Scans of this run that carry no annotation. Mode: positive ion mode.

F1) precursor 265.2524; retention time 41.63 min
57.0707 473
67.0549 426
69.0706 909
81.0704 791
83.0861 875
95.0860 999
97.1016 791
109.1015 626
121.1013 416
135.1169 395

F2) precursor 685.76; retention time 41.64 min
157.1223 397
175.1329 999
176.1363 97
195.0838 301
233.1746 472
291.2159 108
389.1602 153
416.1479 117
457.2642 463
458.2667 165

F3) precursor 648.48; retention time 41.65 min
227.2001 149
233.1746 999
282.2791 142
285.0090 253
291.2162 213
299.0617 277
307.2628 211
355.0698 339
359.0284 261
367.2761 190

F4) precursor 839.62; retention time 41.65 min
175.1328 999
233.1744 475
285.0089 199
299.0615 221
307.2626 240
355.0694 360
359.0280 302
363.9403 233
679.4601 211
737.5008 204

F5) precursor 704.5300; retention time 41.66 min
157.1222 355
159.1379 96
175.1328 999
176.1361 96
233.1745 540
291.2162 126
505.3338 88
563.3773 91
621.4181 107
679.4596 119

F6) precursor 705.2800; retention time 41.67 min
157.1222 364
159.1378 81
175.1328 999
176.1362 92
233.1745 533
291.2162 128
505.3340 74
563.3757 88
621.4174 100
679.4598 109

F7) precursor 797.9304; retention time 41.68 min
175.1328 999
185.1535 306
227.2003 412
233.1745 514
285.0089 246
299.0612 297
307.2624 200
355.0694 385
359.0280 332
795.5427 340

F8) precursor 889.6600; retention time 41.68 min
233.1745 999
282.2789 354
285.0088 330
291.2166 254
299.0610 538
307.2627 443
355.0696 478
359.0279 677
360.0277 225
737.4960 217

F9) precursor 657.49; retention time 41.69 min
149.0233 999
175.1328 618
195.0838 552
227.2004 348
233.1745 282
358.1953 395
389.1599 370
390.1656 259
430.2168 351
462.1891 317

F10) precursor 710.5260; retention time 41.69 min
233.1745 999
234.1778 148
251.1849 106
285.0093 117
291.2163 269
349.2578 110
355.0695 190
359.0280 115
592.4386 114
679.4587 96

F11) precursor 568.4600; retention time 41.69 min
123.1170 158
175.1328 47
227.2003 41
284.2945 56
311.2940 277
312.2975 64
368.3518 999
369.3551 276
394.3674 48
568.4564 56

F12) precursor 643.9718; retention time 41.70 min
233.1746 999
261.2210 945
282.2788 187
283.2612 188
285.0092 284
291.2165 250
299.0611 236
307.2624 188
355.0694 374
359.0279 251

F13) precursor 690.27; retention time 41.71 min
157.1223 351
159.1379 96
173.1175 58
175.1329 999
176.1363 102
233.1745 464
234.1781 66
285.0090 78
291.2162 102
355.0694 81

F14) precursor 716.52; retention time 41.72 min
157.1222 356
159.1380 92
175.1328 999
176.1362 97
227.2003 239
233.1744 542
234.1784 77
291.2164 150
505.3353 78
563.3760 79

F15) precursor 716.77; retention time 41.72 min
157.1223 297
159.1375 66
175.1328 999
176.1363 77
227.2002 200
233.1745 532
234.1777 65
291.2166 121
355.0698 58
359.0274 68

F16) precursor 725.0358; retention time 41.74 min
199.1692 769
227.2003 439
233.1745 999
285.0094 244
291.2158 242
299.0609 212
307.2628 201
355.0693 392
356.0696 161
359.0282 282

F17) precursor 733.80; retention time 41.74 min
157.1222 328
175.1328 999
176.1362 101
233.1745 566
285.0092 120
291.2162 139
299.0612 102
307.2628 100
355.0692 162
359.0276 156

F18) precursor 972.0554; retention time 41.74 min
227.2003 999
228.2042 161
233.1739 496
255.2318 234
285.0088 210
299.0610 194
355.0691 411
359.0284 313
363.9385 193
969.6674 301

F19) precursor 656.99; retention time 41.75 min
149.0233 966
175.1328 999
195.0837 703
227.2001 696
228.2038 417
233.1746 470
358.1957 487
389.1598 521
430.2170 523
462.1892 405

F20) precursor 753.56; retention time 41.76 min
157.1223 390
175.1329 999
185.1536 227
227.2004 368
233.1746 498
285.0094 256
299.0616 256
307.2629 181
355.0695 339
359.0279 291

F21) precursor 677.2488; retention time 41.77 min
227.2002 453
233.1745 999
291.2148 277
313.2728 236
355.0690 348
359.0280 227
430.2166 370
431.2199 446
463.1915 330
484.1707 481

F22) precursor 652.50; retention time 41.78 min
171.1379 802
172.1412 84
175.1330 43
227.2004 999
228.2038 159

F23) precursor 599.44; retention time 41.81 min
133.0859 251
157.1222 451
175.1328 999
195.0835 210
227.1998 141
233.1745 354
255.2319 138
285.0089 182
299.0615 212
358.1949 169

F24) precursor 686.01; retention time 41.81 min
157.1222 363
175.1329 999
195.0838 457
233.1746 431
358.1957 123
359.0274 124
389.1594 209
416.1465 286
457.2640 648
458.2666 271

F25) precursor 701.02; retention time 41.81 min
157.1222 370
175.1328 999
176.1362 98
195.0838 162
233.1746 490
261.2211 203
291.2161 116
389.1591 135
457.2639 554
458.2673 162

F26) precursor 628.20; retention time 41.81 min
223.0635 408
225.0425 256
227.2003 388
285.0093 920
286.0096 190
299.0613 557
355.0695 999
356.0700 359
357.0677 167
359.0279 454

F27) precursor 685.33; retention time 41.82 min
157.1222 328
175.1328 999
195.0837 603
233.1746 470
359.0284 164
389.1599 316
416.1467 325
417.1526 184
457.2640 964
458.2676 345

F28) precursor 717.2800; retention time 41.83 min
157.1224 325
159.1380 83
175.1329 999
176.1364 86
227.2004 140
233.1747 573
234.1776 65
291.2162 141
309.2267 62
355.0689 60

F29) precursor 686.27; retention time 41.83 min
157.1223 355
175.1329 999
195.0838 520
233.1747 388
358.1950 145
359.0278 140
389.1594 276
416.1469 441
457.2642 821
458.2677 342

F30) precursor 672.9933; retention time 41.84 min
195.0837 290
227.2004 531
233.1746 280
358.1955 289
381.0279 273
389.1599 250
430.2169 999
431.2201 232
437.0903 202
462.1889 759

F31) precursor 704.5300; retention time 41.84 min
157.1223 354
159.1378 97
175.1329 999
233.1747 443
261.2212 113
291.2162 122
416.1474 150
429.2319 91
458.2668 89
511.2158 96

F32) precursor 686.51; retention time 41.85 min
157.1223 378
175.1328 999
195.0838 582
233.1741 460
389.1603 253
416.1469 515
417.1514 176
457.2639 801
458.2669 399
459.2650 180

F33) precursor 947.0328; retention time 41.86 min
199.1692 924
200.1726 307
227.2004 999
228.2037 406
233.1745 600
255.2316 200
291.2161 151
307.2631 158
355.0692 172
429.2317 109

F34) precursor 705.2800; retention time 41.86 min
157.1223 385
159.1380 87
175.1328 999
176.1360 113
233.1745 483
291.2160 119
363.9399 94
416.1468 213
429.2325 131
511.2181 117

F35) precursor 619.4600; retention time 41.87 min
175.1329 999
176.1363 105
184.0734 85
233.1744 470
285.0091 121
291.2157 112
299.0609 109
307.2631 112
355.0696 188
359.0282 141

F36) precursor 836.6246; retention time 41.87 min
175.1330 999
233.1745 502
285.0093 319
299.0612 313
307.2627 484
355.0696 437
359.0284 590
363.9404 567
563.5037 291
565.5192 333

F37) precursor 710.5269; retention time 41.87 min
199.1691 105
227.2004 190
233.1746 999
234.1779 154
291.2164 254
340.3207 123
349.2582 111
355.0690 161
359.0276 107
367.2686 103

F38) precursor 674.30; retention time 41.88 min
175.1329 574
195.0839 495
227.2005 400
233.1747 286
358.1956 477
389.1601 340
390.1666 292
430.2171 999
431.2201 289
462.1891 768

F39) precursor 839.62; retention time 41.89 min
175.1329 999
233.1745 465
285.0093 236
299.0613 185
307.2630 297
355.0699 327
359.0277 440
363.9402 309
455.4004 443
565.5198 221

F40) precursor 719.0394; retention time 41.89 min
227.2008 290
233.1747 999
234.1771 133
285.0085 155
291.2171 240
299.0615 164
309.2278 69
349.2563 76
355.0686 255
359.0276 185

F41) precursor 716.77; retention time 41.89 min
157.1223 322
159.1379 86
175.1328 999
176.1362 85
227.2003 171
233.1745 560
234.1776 72
291.2161 118
621.4165 70
679.4611 85

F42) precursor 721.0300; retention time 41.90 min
227.2004 262
233.1746 999
234.1780 145
291.2158 284
349.2582 118
447.2921 152
505.3340 167
563.3763 156
621.4174 147
679.4589 193

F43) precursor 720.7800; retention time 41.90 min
157.1223 340
175.1329 999
176.1362 114
227.2004 159
233.1746 545
291.2160 141
505.3349 105
563.3763 106
621.4191 117
679.4606 119

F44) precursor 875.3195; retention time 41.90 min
233.1745 403
285.0096 118
307.2630 148
311.2940 999
312.2976 258
355.0690 155
359.0278 160
577.5178 231
603.5347 160
795.5400 112

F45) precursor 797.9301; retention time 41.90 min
175.1329 999
233.1744 509
285.0093 270
299.0615 243
307.2628 400
355.0695 468
356.0709 187
359.0281 358
523.4725 175
795.5424 238

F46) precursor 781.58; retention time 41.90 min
175.1329 999
233.1745 451
285.0094 261
299.0612 243
307.2630 247
355.0696 345
359.0280 377
621.4185 160
679.4602 148
737.4981 139

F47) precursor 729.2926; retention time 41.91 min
233.1745 999
234.1775 126
291.2161 273
307.2628 102
349.2578 140
355.0691 132
359.0279 130
563.3773 96
621.4183 115
679.4573 123

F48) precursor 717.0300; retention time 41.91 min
157.1224 334
159.1381 92
175.1329 999
176.1364 95
227.2006 205
233.1746 538
234.1781 72
291.2166 118
621.4175 80
679.4550 87

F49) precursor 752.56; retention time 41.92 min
157.1222 428
175.1329 999
199.1690 197
227.2006 359
233.1743 444
285.0093 201
299.0614 224
307.2616 181
355.0692 304
359.0276 283

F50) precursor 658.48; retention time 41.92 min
149.0233 999
175.1328 933
195.0837 788
233.1745 422
284.2944 480
358.1952 556
389.1595 496
390.1659 405
430.2169 559
462.1890 416

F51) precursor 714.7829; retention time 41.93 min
227.2003 296
233.1746 999
234.1780 158
251.1850 112
291.2164 314
309.2268 141
349.2573 114
425.3099 109
505.3338 117
679.4618 114

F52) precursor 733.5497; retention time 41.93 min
233.1746 999
234.1778 151
291.2163 293
349.2577 152
367.2688 109
447.2924 125
505.3347 132
563.3766 165
621.4171 156
679.4597 179

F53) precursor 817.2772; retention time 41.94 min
175.1330 999
233.1747 488
284.2946 306
285.0094 350
299.0612 377
307.2628 428
355.0701 399
359.0280 536
360.0290 195
416.1470 195

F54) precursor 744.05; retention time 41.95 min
227.2002 388
233.1745 999
285.0092 374
291.2165 256
299.0618 321
307.2635 286
355.0695 674
359.0275 491
457.2641 323
737.5007 209

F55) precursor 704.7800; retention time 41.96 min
157.1222 370
175.1328 999
227.2003 119
233.1745 500
261.2211 111
291.2159 111
411.1412 116
416.1469 231
429.2329 129
511.2185 160

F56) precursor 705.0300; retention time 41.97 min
157.1223 384
175.1329 999
176.1362 102
227.2001 131
233.1745 514
291.2161 131
411.1416 135
416.1467 244
429.2321 138
511.2188 187

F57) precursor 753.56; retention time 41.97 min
157.1223 481
175.1329 999
185.1537 231
199.1694 285
227.2004 332
233.1745 478
285.0093 230
355.0696 255
359.0280 326
679.4589 213

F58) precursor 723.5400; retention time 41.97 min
157.1223 372
159.1379 93
175.1329 999
176.1364 91
197.1536 145
227.2003 285
233.1746 494
291.2158 118
355.0700 66
359.0275 64

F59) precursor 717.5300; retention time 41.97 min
157.1223 328
159.1380 87
175.1328 999
176.1361 99
227.2005 165
233.1745 537
234.1777 69
291.2160 132
447.2924 74
679.4609 78

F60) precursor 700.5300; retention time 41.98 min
157.1223 368
175.1329 999
195.0838 241
227.2004 153
233.1746 480
261.2212 231
284.2945 135
389.1601 227
457.2642 898
458.2674 249

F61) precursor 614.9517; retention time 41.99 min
175.1329 69
227.2004 31
233.1745 35
285.0093 21
334.1695 22
355.0695 24
613.4286 999

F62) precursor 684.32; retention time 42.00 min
157.1222 164
175.1329 396
195.0838 571
233.1745 220
358.1953 125
389.1599 341
416.1471 287
417.1525 126
457.2641 999
458.2671 307

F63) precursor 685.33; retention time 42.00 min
157.1222 136
175.1329 309
195.0837 591
233.1742 138
358.1956 130
389.1598 308
416.1469 272
417.1517 117
457.2639 999
458.2676 391

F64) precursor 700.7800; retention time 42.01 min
157.1223 315
175.1329 839
195.0838 277
233.1746 431
261.2209 216
284.2943 135
389.1599 248
416.1471 154
457.2642 999
458.2672 295

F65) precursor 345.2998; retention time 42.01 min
57.0708 999
71.0863 961
81.0705 482
83.0862 416
85.1018 646
89.0603 911
95.0861 723
97.1017 369
98.9847 767
109.1016 395

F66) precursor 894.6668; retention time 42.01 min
233.1744 999
285.0092 419
291.2161 249
355.0692 715
359.0276 366
621.4182 278
679.4597 252
737.5008 285
795.5417 298
853.5831 292

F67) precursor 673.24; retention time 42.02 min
175.1329 298
195.0838 469
227.2004 335
358.1954 469
381.0280 277
389.1598 336
390.1666 244
430.2169 999
431.2201 227
462.1889 849

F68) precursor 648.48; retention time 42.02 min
233.1745 999
283.2633 284
285.0092 297
291.2159 251
299.0613 264
307.2627 316
334.1636 235
355.0698 442
359.0277 421
367.2715 203

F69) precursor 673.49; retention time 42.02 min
175.1328 248
195.0838 446
227.2003 266
358.1954 462
381.0278 250
389.1597 330
390.1663 274
430.2168 999
431.2199 241
462.1888 785

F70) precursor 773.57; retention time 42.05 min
175.1329 999
233.1745 493
285.0092 281
299.0615 264
301.1403 207
307.2628 433
313.2730 352
355.0692 334
359.0280 412
409.3458 320

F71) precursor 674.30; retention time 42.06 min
175.1328 269
195.0838 454
358.1954 500
381.0280 249
389.1597 317
390.1665 259
430.2168 999
431.2202 276
462.1888 816
463.1917 241

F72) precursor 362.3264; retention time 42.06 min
57.0707 906
69.0706 296
71.0863 999
81.0705 513
83.0861 511
85.1018 667
95.0861 876
97.1017 477
109.1015 513
327.2889 360

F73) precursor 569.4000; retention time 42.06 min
133.0859 50
157.1223 45
175.1329 101
227.2003 84
233.1746 36
284.2943 72
285.2980 23
311.2933 20
368.3521 66
569.4020 999

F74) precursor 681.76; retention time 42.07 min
157.1223 358
175.1329 999
195.0838 279
227.2005 212
233.1745 538
359.0279 245
389.1599 207
457.2640 543
484.1710 311
679.4604 190

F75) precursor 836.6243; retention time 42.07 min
175.1329 999
227.2003 226
233.1745 544
299.0614 273
307.2630 355
355.0693 302
359.0281 478
363.9401 344
565.5187 221
820.6865 217

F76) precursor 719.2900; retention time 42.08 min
157.1223 360
159.1380 100
175.1328 999
176.1362 90
233.1745 516
234.1776 70
291.2162 120
505.3354 65
563.3767 65
621.4181 80

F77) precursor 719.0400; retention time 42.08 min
157.1222 339
159.1378 90
175.1328 999
176.1362 95
227.2003 79
233.1744 514
291.2157 134
505.3340 80
621.4172 97
679.4602 95

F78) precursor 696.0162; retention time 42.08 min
227.2004 999
228.2041 153
233.1746 923
283.2630 228
285.0088 176
291.2163 246
355.0695 247
359.0280 212
367.2686 150
447.2930 152

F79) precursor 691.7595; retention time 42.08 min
227.2002 141
233.1745 999
283.2631 180
285.0092 202
291.2162 225
299.0615 146
307.2626 188
355.0691 391
356.0701 144
359.0280 266

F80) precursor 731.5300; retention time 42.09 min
157.1222 298
159.1378 89
173.1174 72
175.1328 999
176.1362 84
233.1745 574
234.1779 60
291.2161 150
349.2578 57
359.0276 56

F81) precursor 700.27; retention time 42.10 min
157.1223 327
175.1328 999
195.0838 149
227.2002 188
233.1745 493
261.2210 232
284.2944 152
389.1604 155
457.2638 504
458.2670 119

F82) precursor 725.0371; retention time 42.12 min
199.1693 180
227.2003 224
233.1746 999
234.1786 136
291.2164 278
349.2561 110
355.0694 108
359.0267 122
367.2685 119
425.3110 108

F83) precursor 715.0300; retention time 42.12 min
157.1223 336
159.1382 94
175.1329 999
176.1364 85
227.2003 251
233.1745 472
234.1779 88
291.2165 108
563.3749 62
679.4622 92

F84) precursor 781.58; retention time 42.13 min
175.1329 999
233.1745 438
285.0094 309
299.0614 261
307.2629 396
355.0696 434
356.0702 164
359.0280 488
360.0285 183
509.4557 152

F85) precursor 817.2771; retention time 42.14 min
175.1329 999
233.1745 563
284.2943 223
285.0092 197
299.0611 221
307.2628 345
355.0694 301
359.0279 406
416.1467 197
795.5433 180

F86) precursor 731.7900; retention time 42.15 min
157.1223 317
159.1379 88
173.1174 59
175.1328 999
176.1362 88
233.1745 578
234.1780 64
291.2162 140
349.2574 67
367.2687 58

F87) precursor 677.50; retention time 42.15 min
195.0837 400
233.1745 779
284.2944 410
430.2166 838
431.2200 999
432.2175 452
462.1891 429
463.1921 783
464.1882 460
484.1706 978

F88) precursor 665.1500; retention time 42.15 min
157.1223 405
171.1380 238
175.1329 999
227.2005 337
233.1743 398
285.0088 203
334.1675 173
335.1667 182
355.0697 148
359.0280 588

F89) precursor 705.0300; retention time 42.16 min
149.0232 106
157.1223 387
175.1328 999
227.2003 194
233.1745 483
291.2163 124
355.0693 113
359.0276 111
363.9404 159
416.1469 137

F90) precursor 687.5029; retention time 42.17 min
233.1746 999
285.0095 209
291.2163 255
299.0614 212
307.2627 228
355.0697 407
359.0282 380
416.1471 410
417.1505 174
429.2328 248

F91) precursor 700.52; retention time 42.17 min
149.0233 209
157.1223 359
175.1329 999
227.2003 162
233.1746 537
261.2210 186
284.2945 133
310.3101 253
359.0280 134
457.2639 155

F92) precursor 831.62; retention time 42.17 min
175.1329 287
233.1745 147
285.0094 95
307.2628 75
311.2940 999
312.2973 250
355.0693 131
356.0698 53
359.0278 142
455.3995 112

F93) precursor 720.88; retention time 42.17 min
149.0233 143
157.1223 341
159.1380 82
175.1328 999
176.1362 99
197.1536 157
227.2003 310
233.1745 471
291.2156 123
679.4598 88

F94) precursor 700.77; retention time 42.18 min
149.0233 274
157.1223 361
175.1329 999
227.2005 179
233.1746 465
261.2211 235
291.2160 124
310.3101 384
359.0279 134
457.2642 131

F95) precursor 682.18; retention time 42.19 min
157.1223 384
175.1329 999
199.1693 599
227.2004 166
233.1746 503
285.0093 167
355.0696 194
359.0281 280
457.2643 260
679.4599 165

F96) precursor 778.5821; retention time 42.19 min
167.0339 186
175.1329 999
233.1744 533
285.0093 382
299.0612 269
307.2627 257
355.0695 516
356.0699 185
359.0280 422
360.0285 158

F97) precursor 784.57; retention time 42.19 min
167.0338 753
168.0372 70
171.1378 64
175.1329 118
227.2002 95
299.0613 70
307.2627 107
311.2939 999
355.0696 79
359.0276 109

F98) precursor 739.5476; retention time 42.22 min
227.2005 279
233.1745 999
234.1779 141
291.2164 271
307.2631 144
349.2588 120
355.0696 164
359.0274 140
367.2677 131
737.5006 165

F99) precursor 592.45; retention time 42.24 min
133.0862 21
157.1224 42
171.1380 785
172.1413 106
175.1329 105
227.2005 999
228.2039 191
233.1747 47
285.0089 32

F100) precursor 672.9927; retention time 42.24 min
195.0838 150
227.2004 198
284.2945 999
285.2978 139
358.1953 161
381.0281 149
389.1597 120
430.2169 504
431.2203 135
462.1890 389

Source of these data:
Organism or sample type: Theonella swinhoei
Acquired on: Q Exactive
Preparation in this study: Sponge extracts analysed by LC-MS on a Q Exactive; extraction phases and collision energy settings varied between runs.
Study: Theonella swinhoei (white chemotype)
